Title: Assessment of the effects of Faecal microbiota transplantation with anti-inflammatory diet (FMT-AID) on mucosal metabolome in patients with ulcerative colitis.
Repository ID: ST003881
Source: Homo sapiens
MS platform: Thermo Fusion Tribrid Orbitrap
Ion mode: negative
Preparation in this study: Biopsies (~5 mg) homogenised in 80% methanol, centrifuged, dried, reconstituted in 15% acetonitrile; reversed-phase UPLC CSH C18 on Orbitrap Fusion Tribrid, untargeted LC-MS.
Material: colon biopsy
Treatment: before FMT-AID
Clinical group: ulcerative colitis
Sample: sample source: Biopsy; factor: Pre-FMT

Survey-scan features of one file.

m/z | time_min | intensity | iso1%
338.9693 | 7.45 | 1.5e4 | -
391.1998 | 7.48 | 9.9e4 | 17
279.0241 | 7.48 | 5.0e4 | -
167.0351 | 7.48 | 2.6e4 | -
293.1150 | 7.48 | 2.4e4 | -
679.2605 | 7.48 | 2.0e4 | -
692.3336 | 7.48 | 1.4e4 | -
309.0535 | 7.48 | 1.4e4 | -
845.8892 | 7.51 | 1.6e5 | 92
277.1564 | 7.51 | 6.6e4 | -
226.9964 | 7.51 | 1.7e4 | -
659.3067 | 7.51 | 1.5e4 | -
217.1085 | 7.51 | 1.4e4 | -
383.2310 | 7.51 | 1.4e4 | -
194.9059 | 7.54 | 4.5e4 | -
344.2200 | 7.54 | 2.9e4 | -
559.2273 | 7.54 | 1.7e4 | -
392.1660 | 7.54 | 1.5e4 | -
624.8177 | 7.57 | 1.7e5 | 68
843.4974 | 7.57 | 1.0e5 | 38
725.4340 | 7.57 | 1.0e5 | 32
647.8205 | 7.57 | 9.6e4 | 66
507.2190 | 7.57 | 6.8e4 | 50
542.2848 | 7.57 | 6.0e4 | -
208.0618 | 7.57 | 4.9e4 | -
203.0927 | 7.57 | 3.9e4 | -
577.7547 | 7.57 | 3.8e4 | -
746.8782 | 7.57 | 3.4e4 | 105
545.2956 | 7.57 | 2.5e4 | -
702.3607 | 7.57 | 2.5e4 | -
186.1137 | 7.60 | 1.7e5 | -
812.4665 | 7.60 | 4.9e4 | -
321.0956 | 7.60 | 3.5e4 | -
243.1355 | 7.60 | 2.9e4 | -
216.1245 | 7.60 | 2.4e4 | -
527.2163 | 7.60 | 2.4e4 | -
408.2127 | 7.60 | 1.8e4 | -
472.2790 | 7.60 | 1.4e4 | -
701.3024 | 7.60 | 1.4e4 | -
340.2250 | 7.63 | 1.8e5 | -
473.2266 | 7.63 | 6.1e4 | -
522.2238 | 7.63 | 5.5e4 | 43
172.0981 | 7.63 | 4.9e4 | -
558.2950 | 7.63 | 2.7e4 | -
300.1936 | 7.63 | 2.3e4 | -
436.1737 | 7.65 | 7.2e4 | 20
514.3008 | 7.65 | 5.8e4 | -
329.1251 | 7.65 | 2.9e4 | -
176.0718 | 7.65 | 2.6e4 | -
145.0506 | 7.65 | 2.6e4 | -
573.2908 | 7.65 | 2.1e4 | -
314.2094 | 7.65 | 2.0e4 | -
311.1410 | 7.65 | 1.9e4 | -
279.0814 | 7.68 | 6.5e4 | -
543.2797 | 7.68 | 5.7e4 | -
545.2748 | 7.68 | 4.7e4 | -
174.0562 | 7.68 | 2.7e4 | -
506.1906 | 7.68 | 2.5e4 | -
371.2310 | 7.68 | 1.5e4 | -
690.3230 | 7.71 | 7.9e4 | 48
689.3177 | 7.71 | 7.6e4 | -
247.1192 | 7.71 | 7.0e4 | -
442.2320 | 7.71 | 2.7e4 | -
209.0458 | 7.74 | 9.6e4 | -
275.1044 | 7.74 | 6.8e4 | -
674.3751 | 7.74 | 5.8e4 | -
372.2150 | 7.74 | 2.8e4 | -
314.1154 | 7.74 | 2.5e4 | -
256.1018 | 7.74 | 2.2e4 | -
357.2154 | 7.74 | 2.2e4 | -
112.9877 | 7.74 | 1.7e4 | -
192.0669 | 7.74 | 1.6e4 | -
165.0558 | 7.77 | 1.2e5 | -
781.3493 | 7.77 | 8.2e4 | -
288.1282 | 7.77 | 3.1e4 | -
391.1996 | 7.77 | 2.5e4 | -
330.2043 | 7.77 | 2.2e4 | -
537.1857 | 7.77 | 1.5e4 | -
204.0668 | 7.80 | 6.8e4 | -
699.3706 | 7.80 | 5.7e4 | -
342.2407 | 7.80 | 3.6e4 | -
358.1994 | 7.80 | 3.1e4 | -
261.1350 | 7.80 | 2.5e4 | -
374.2092 | 7.80 | 2.0e4 | -
616.3330 | 7.80 | 1.4e4 | -
602.2850 | 7.80 | 1.3e4 | -
124.0073 | 7.83 | 2.3e5 | -
146.0458 | 7.83 | 9.7e4 | -
279.0392 | 7.83 | 4.0e4 | -
353.9249 | 7.83 | 3.7e4 | -
215.0329 | 7.83 | 3.7e4 | -
136.8632 | 7.83 | 2.8e4 | -
272.9587 | 7.83 | 2.7e4 | -
403.9075 | 7.83 | 2.6e4 | -
429.1281 | 7.83 | 2.0e4 | -
214.0487 | 7.83 | 1.8e4 | -
147.0298 | 7.83 | 1.7e4 | -
406.1995 | 7.83 | 1.7e4 | -
226.0651 | 7.83 | 1.6e4 | -
191.9948 | 7.83 | 1.6e4 | -
122.9756 | 7.83 | 1.3e4 | -
659.2549 | 7.83 | 1.2e4 | -
220.0304 | 7.86 | 7.7e4 | -
755.8823 | 7.86 | 7.1e4 | -
427.2572 | 7.86 | 6.1e4 | -
363.9538 | 7.86 | 5.7e4 | -
318.9560 | 7.86 | 5.1e4 | -
276.1279 | 7.86 | 4.2e4 | -
317.9481 | 7.86 | 4.1e4 | -
413.9364 | 7.86 | 3.5e4 | -
301.9536 | 7.86 | 3.2e4 | -
491.9813 | 7.86 | 3.1e4 | -
364.1887 | 7.86 | 2.0e4 | -
427.9520 | 7.86 | 1.9e4 | -
209.0019 | 7.86 | 1.9e4 | -
272.9510 | 7.86 | 1.6e4 | -
307.9192 | 7.86 | 1.5e4 | -
501.2688 | 7.89 | 1.1e5 | 18
735.3182 | 7.89 | 9.4e4 | 66
338.1729 | 7.89 | 3.5e4 | -
260.0603 | 7.89 | 3.2e4 | -
206.0824 | 7.89 | 1.8e4 | -
118.0508 | 7.89 | 1.7e4 | -
135.0451 | 7.89 | 1.5e4 | -
250.1088 | 7.89 | 1.5e4 | -
471.1868 | 7.92 | 1.4e5 | -
179.0349 | 7.92 | 1.3e5 | -
622.7537 | 7.92 | 8.7e4 | 49
774.3075 | 7.92 | 5.2e4 | 77
387.2256 | 7.92 | 4.9e4 | -
549.1307 | 7.92 | 4.3e4 | -
217.1082 | 7.92 | 4.2e4 | -
397.2462 | 7.92 | 3.5e4 | -
247.0226 | 7.92 | 1.5e4 | -
443.2882 | 7.95 | 1.3e5 | 21
247.0825 | 7.95 | 8.3e4 | -
441.2362 | 7.95 | 5.4e4 | -
730.7912 | 7.95 | 3.8e4 | -
157.0506 | 7.95 | 3.6e4 | -
180.0303 | 7.95 | 2.5e4 | -
479.2649 | 7.95 | 2.4e4 | -
429.2363 | 7.95 | 1.6e4 | -
138.0195 | 7.97 | 1.2e5 | -
577.2983 | 7.97 | 5.9e4 | -
270.0962 | 7.97 | 3.6e4 | -
196.0108 | 7.97 | 2.5e4 | -
456.1785 | 7.97 | 2.4e4 | -
542.2840 | 8.00 | 1.4e5 | 26
270.1172 | 8.00 | 1.1e5 | -
690.8566 | 8.00 | 7.7e4 | 72
189.0768 | 8.00 | 3.9e4 | -
742.3516 | 8.00 | 3.4e4 | -
136.8630 | 8.00 | 2.9e4 | -
687.2751 | 8.00 | 2.9e4 | -
340.1883 | 8.00 | 2.0e4 | -
733.3226 | 8.03 | 5.6e4 | -
164.0352 | 8.03 | 4.2e4 | -
827.4122 | 8.03 | 3.2e4 | -
145.0505 | 8.03 | 2.3e4 | -
608.2223 | 8.03 | 1.4e4 | -
454.2675 | 8.03 | 1.4e4 | -
374.1760 | 8.03 | 1.3e4 | -
710.3434 | 8.06 | 3.1e4 | -
461.2071 | 8.06 | 2.2e4 | -
196.0251 | 8.06 | 2.0e4 | -
274.1121 | 8.09 | 1.8e5 | -
502.2526 | 8.09 | 1.7e5 | -
503.2155 | 8.09 | 1.9e4 | -
203.0924 | 8.09 | 1.3e4 | -
151.0395 | 8.12 | 1.5e5 | -
462.1922 | 8.12 | 3.2e4 | -
514.2891 | 8.12 | 2.7e4 | -
229.1082 | 8.12 | 1.4e4 | -
168.0301 | 8.15 | 6.1e4 | -
175.0974 | 8.15 | 2.7e4 | -
186.0559 | 8.15 | 1.7e4 | -
445.2137 | 8.15 | 1.6e4 | -
152.0432 | 8.18 | 2.3e5 | -
236.0929 | 8.18 | 1.7e5 | 10
227.0925 | 8.18 | 7.5e4 | -
197.0819 | 8.18 | 4.4e4 | -
269.1034 | 8.18 | 2.0e4 | -
167.0348 | 8.18 | 1.3e4 | -
413.2202 | 8.18 | 1.2e4 | -
714.4060 | 8.21 | 6.0e4 | -
468.2470 | 8.21 | 3.5e4 | -
120.0123 | 8.21 | 2.8e4 | -
290.1072 | 8.21 | 2.1e4 | -
258.0985 | 8.21 | 1.8e4 | -
264.9347 | 8.21 | 1.5e4 | -
259.1189 | 8.21 | 1.4e4 | -
127.0763 | 8.24 | 1.1e5 | -
659.7873 | 8.24 | 9.5e4 | -
128.9595 | 8.24 | 7.0e4 | -
217.1081 | 8.24 | 6.4e4 | -
619.7918 | 8.24 | 5.8e4 | 52
220.0980 | 8.24 | 2.8e4 | -
237.0770 | 8.24 | 2.8e4 | -
424.1555 | 8.24 | 1.8e4 | -
179.0713 | 8.24 | 1.7e4 | -
398.1067 | 8.27 | 8.9e4 | -
371.0877 | 8.27 | 7.0e4 | -
381.1165 | 8.27 | 6.9e4 | -
335.1108 | 8.27 | 6.2e4 | -
333.1114 | 8.27 | 5.6e4 | -
392.1832 | 8.27 | 3.1e4 | -
239.0537 | 8.27 | 2.4e4 | -
716.4047 | 8.27 | 1.5e4 | -
360.1304 | 8.27 | 1.5e4 | -
198.0408 | 8.27 | 1.4e4 | -
630.3000 | 8.27 | 1.3e4 | -
173.0818 | 8.30 | 2.1e5 | -
487.2417 | 8.30 | 1.2e5 | 22
569.3678 | 8.30 | 9.0e4 | -
297.1346 | 8.30 | 7.0e4 | -
303.1388 | 8.30 | 5.6e4 | -
317.1244 | 8.30 | 3.7e4 | -
677.8304 | 8.30 | 3.6e4 | -
677.3499 | 8.30 | 3.2e4 | -
361.1508 | 8.30 | 1.9e4 | -
828.4007 | 8.30 | 1.9e4 | -
437.2414 | 8.30 | 1.8e4 | -
235.9953 | 8.30 | 1.7e4 | -
201.1033 | 8.30 | 1.5e4 | -
270.9918 | 8.30 | 1.3e4 | -
157.0869 | 8.33 | 4.4e4 | -
166.9986 | 8.33 | 3.6e4 | -
322.1149 | 8.33 | 2.7e4 | -
187.9418 | 8.33 | 2.5e4 | -
403.2342 | 8.33 | 1.7e4 | -
222.9503 | 8.33 | 1.4e4 | -
589.3043 | 8.36 | 5.3e4 | -
715.3362 | 8.36 | 3.7e4 | 84
529.2132 | 8.36 | 2.2e4 | -
317.1147 | 8.36 | 1.9e4 | -
528.2683 | 8.36 | 1.8e4 | -
332.1541 | 8.36 | 1.6e4 | -
238.0722 | 8.36 | 1.5e4 | -
212.0023 | 8.36 | 1.4e4 | -
196.0227 | 8.36 | 1.3e4 | -
221.0819 | 8.36 | 1.2e4 | -
615.3370 | 8.38 | 1.1e5 | 31
231.1239 | 8.38 | 1.0e5 | -
189.1132 | 8.38 | 8.4e4 | -
769.4115 | 8.38 | 5.7e4 | -
116.9299 | 8.38 | 4.4e4 | -
229.9162 | 8.38 | 2.5e4 | -
241.1083 | 8.38 | 2.3e4 | -
489.2395 | 8.38 | 1.9e4 | -
649.7712 | 8.41 | 2.2e4 | 58
168.0430 | 8.41 | 1.4e4 | -
299.9245 | 8.41 | 1.3e4 | -
261.0384 | 8.44 | 4.8e4 | -
745.3100 | 8.44 | 3.0e4 | -
286.1122 | 8.44 | 2.8e4 | -
485.1538 | 8.44 | 2.5e4 | 53
184.0437 | 8.47 | 7.7e4 | -
125.0971 | 8.47 | 6.5e4 | -
279.0427 | 8.47 | 6.1e4 | -
287.0228 | 8.47 | 5.9e4 | -
400.1916 | 8.47 | 4.9e4 | -
432.1816 | 8.47 | 4.3e4 | -
431.2293 | 8.47 | 3.2e4 | -
153.0192 | 8.47 | 1.8e4 | -
515.2189 | 8.50 | 8.5e4 | 23
168.0301 | 8.50 | 6.2e4 | -
277.0673 | 8.50 | 5.0e4 | -
296.0326 | 8.50 | 3.6e4 | -
237.1133 | 8.50 | 3.1e4 | -
191.0348 | 8.50 | 2.3e4 | -
169.0142 | 8.50 | 2.3e4 | -
183.0298 | 8.50 | 1.6e4 | -
171.1026 | 8.53 | 2.5e5 | -
243.1239 | 8.53 | 7.4e4 | -
337.1232 | 8.53 | 5.6e4 | -
528.7115 | 8.53 | 4.3e4 | -
269.1510 | 8.53 | 2.3e4 | -
255.1142 | 8.53 | 1.4e4 | -
241.0732 | 8.56 | 8.2e4 | -
213.0744 | 8.56 | 5.0e4 | -
183.0047 | 8.56 | 3.3e4 | -
375.1665 | 8.56 | 2.3e4 | -
203.1288 | 8.56 | 2.0e4 | -
216.1241 | 8.56 | 1.9e4 | -
291.1465 | 8.56 | 1.6e4 | -
770.3958 | 8.59 | 1.6e5 | -
211.0975 | 8.59 | 4.3e4 | -
255.0876 | 8.59 | 1.9e4 | -
91.0050 | 8.59 | 1.4e4 | -
199.0071 | 8.59 | 1.4e4 | -
182.0458 | 8.62 | 3.7e4 | -
174.0019 | 8.62 | 1.5e4 | -
295.1190 | 8.62 | 1.3e4 | -
317.1510 | 8.65 | 1.1e5 | 19
275.1504 | 8.65 | 4.0e4 | -
177.0556 | 8.65 | 3.5e4 | -
243.0431 | 8.65 | 3.3e4 | -
231.1603 | 8.65 | 2.3e4 | -
706.3061 | 8.65 | 2.0e4 | -
908.3734 | 8.65 | 1.4e4 | -
225.0617 | 8.67 | 2.6e5 | -
162.8390 | 8.67 | 2.4e5 | -
128.0352 | 8.67 | 2.0e5 | -
258.9161 | 8.67 | 1.9e5 | -
170.8708 | 8.67 | 1.9e5 | -
199.0975 | 8.67 | 1.7e5 | 10
136.9097 | 8.67 | 1.7e5 | -
126.8809 | 8.67 | 1.4e5 | -
102.9487 | 8.67 | 1.4e5 | -
172.8678 | 8.67 | 1.3e5 | -
326.9037 | 8.67 | 1.1e5 | -
182.8966 | 8.67 | 9.6e4 | -
336.8592 | 8.67 | 9.1e4 | -
128.8780 | 8.67 | 9.0e4 | -
243.0624 | 8.67 | 8.6e4 | -
103.9202 | 8.67 | 8.3e4 | -
207.9186 | 8.67 | 7.3e4 | -
267.0738 | 8.67 | 7.0e4 | -
187.8609 | 8.67 | 6.5e4 | -
164.8360 | 8.67 | 6.5e4 | -
188.9331 | 8.67 | 5.4e4 | -
197.8898 | 8.67 | 5.4e4 | -
179.0560 | 8.67 | 5.3e4 | -
394.8914 | 8.67 | 5.2e4 | -
151.0260 | 8.67 | 4.9e4 | -
315.1753 | 8.67 | 4.9e4 | -
240.9110 | 8.67 | 4.2e4 | -
189.8580 | 8.67 | 3.9e4 | -
288.1279 | 8.67 | 3.6e4 | -
173.8943 | 8.67 | 3.6e4 | -
138.9067 | 8.67 | 3.4e4 | -
253.9191 | 8.67 | 3.2e4 | -
306.0583 | 8.67 | 3.1e4 | -
322.8800 | 8.67 | 3.1e4 | -
308.8643 | 8.67 | 3.1e4 | -
92.9199 | 8.67 | 2.9e4 | -
144.9432 | 8.67 | 2.9e4 | -
104.9279 | 8.67 | 2.8e4 | -
558.2790 | 8.67 | 2.6e4 | -
122.8941 | 8.67 | 2.6e4 | -
342.8778 | 8.67 | 2.6e4 | -
152.0022 | 8.67 | 2.5e4 | -
141.8680 | 8.67 | 2.5e4 | -
248.8873 | 8.67 | 2.5e4 | -
410.8655 | 8.67 | 2.5e4 | -
326.8304 | 8.67 | 2.4e4 | -
228.0644 | 8.67 | 2.4e4 | -
145.0618 | 8.67 | 2.4e4 | -
472.8342 | 8.67 | 2.2e4 | -
175.8913 | 8.67 | 2.2e4 | -
386.8417 | 8.67 | 2.1e4 | -
132.0301 | 8.67 | 2.0e4 | -
159.8785 | 8.67 | 1.9e4 | -
199.8868 | 8.67 | 1.7e4 | -
404.8469 | 8.67 | 1.7e4 | -
163.9287 | 8.67 | 1.7e4 | -
188.9491 | 8.67 | 1.7e4 | -
191.9289 | 8.67 | 1.7e4 | -
174.8649 | 8.67 | 1.7e4 | -
338.8593 | 8.67 | 1.6e4 | -
173.1043 | 8.67 | 1.6e4 | -
384.8627 | 8.67 | 1.5e4 | -
276.8747 | 8.67 | 1.4e4 | -
177.0404 | 8.67 | 1.4e4 | -
290.8541 | 8.67 | 1.4e4 | -
304.9093 | 8.67 | 1.3e4 | -
360.2397 | 8.70 | 5.0e4 | -
355.1040 | 8.70 | 4.0e4 | -
319.1667 | 8.70 | 4.0e4 | -
453.6830 | 8.70 | 3.7e4 | 53
452.1504 | 8.70 | 2.9e4 | -
463.2558 | 8.70 | 2.9e4 | -
316.8749 | 8.70 | 2.3e4 | -
407.0074 | 8.70 | 2.1e4 | -
243.8900 | 8.70 | 1.8e4 | -
273.1347 | 8.70 | 1.7e4 | -
694.3716 | 8.70 | 1.6e4 | -
201.8892 | 8.70 | 1.3e4 | -
165.0556 | 8.73 | 5.1e4 | -
155.0713 | 8.73 | 2.2e4 | -
207.0299 | 8.73 | 1.8e4 | -
205.0119 | 8.73 | 1.4e4 | -
436.2842 | 8.73 | 1.4e4 | -
158.8467 | 8.73 | 1.2e4 | -
185.0819 | 8.76 | 5.4e4 | -
195.0662 | 8.76 | 4.2e4 | -
223.0284 | 8.76 | 2.0e4 | -
671.3099 | 8.76 | 1.8e4 | -
434.1781 | 8.76 | 1.5e4 | -
145.9417 | 8.76 | 1.5e4 | -
251.1291 | 8.76 | 1.4e4 | -
471.2121 | 8.79 | 1.7e5 | -
444.1931 | 8.79 | 1.5e5 | -
258.1713 | 8.79 | 1.0e5 | -
152.0352 | 8.79 | 8.2e4 | -
227.0902 | 8.79 | 6.5e4 | -
245.1396 | 8.79 | 3.7e4 | -
222.0021 | 8.79 | 2.9e4 | -
134.0610 | 8.79 | 2.5e4 | -
239.0928 | 8.79 | 2.1e4 | -
